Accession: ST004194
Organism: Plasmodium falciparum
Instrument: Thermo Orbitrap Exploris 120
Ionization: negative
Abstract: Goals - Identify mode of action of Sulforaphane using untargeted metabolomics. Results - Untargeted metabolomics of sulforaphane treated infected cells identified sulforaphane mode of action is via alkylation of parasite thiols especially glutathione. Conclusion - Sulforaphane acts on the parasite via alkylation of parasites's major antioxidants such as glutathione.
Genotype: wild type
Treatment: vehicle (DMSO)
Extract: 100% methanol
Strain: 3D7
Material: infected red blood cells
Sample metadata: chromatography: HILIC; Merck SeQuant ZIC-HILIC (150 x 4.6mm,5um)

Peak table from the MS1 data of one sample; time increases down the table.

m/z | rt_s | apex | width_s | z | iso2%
448.307 | 200 | 3.8e5 | 14 | 1 | -
389.270 | 200 | 8.0e4 | 25 | - | -
163.076 | 200 | 7.9e4 | 10 | - | -
983.720 | 200 | 7.9e4 | 30 | 1 | -
570.378 | 200 | 7.5e4 | 27 | - | -
123.902 | 201 | 3.3e5 | 42 | - | -
331.130 | 201 | 1.2e5 | 10 | - | -
155.108 | 201 | 9.9e4 | 26 | - | -
732.522 | 201 | 8.1e4 | 43 | - | -
512.299 | 201 | 7.6e4 | 15 | - | -
271.166 | 202 | 1.5e5 | 8 | - | -
970.708 | 202 | 9.9e4 | 32 | - | -
237.114 | 202 | 6.3e4 | 13 | - | -
255.114 | 204 | 2.6e5 | 8 | - | -
93.020 | 204 | 8.1e4 | 16 | - | -
169.087 | 204 | 7.3e4 | 32 | - | -
740.498 | 204 | 7.2e5 | 26 | - | -
243.171 | 204 | 1.4e5 | 7 | - | -
514.285 | 204 | 1.1e5 | 10 | - | -
865.512 | 204 | 8.7e4 | 15 | - | -
82.167 | 204 | 6.9e4 | 16 | - | -
745.543 | 205 | 2.8e5 | 6 | - | -
228.160 | 205 | 2.0e5 | 5 | - | -
75.278 | 205 | 1.3e5 | 16 | - | -
590.331 | 205 | 1.2e5 | 7 | - | -
85.029 | 205 | 9.3e4 | 15 | - | -
515.272 | 205 | 7.8e4 | 5 | - | -
81.170 | 205 | 7.7e4 | 22 | - | -
341.281 | 205 | 7.6e4 | 9 | - | -
283.191 | 205 | 7.1e4 | 15 | - | -
758.555 | 206 | 6.0e5 | 33 | 1 | -
171.103 | 206 | 3.8e5 | 15 | - | -
731.529 | 206 | 3.7e5 | 35 | - | -
81.059 | 206 | 2.2e5 | 35 | - | -
213.113 | 206 | 2.0e5 | 5 | - | -
745.512 | 206 | 1.9e5 | 15 | 1 | -
771.568 | 206 | 1.5e5 | 27 | 1 | -
82.616 | 206 | 1.3e5 | 24 | - | -
405.265 | 206 | 1.0e5 | 5 | - | -
127.076 | 206 | 8.6e4 | 11 | - | -
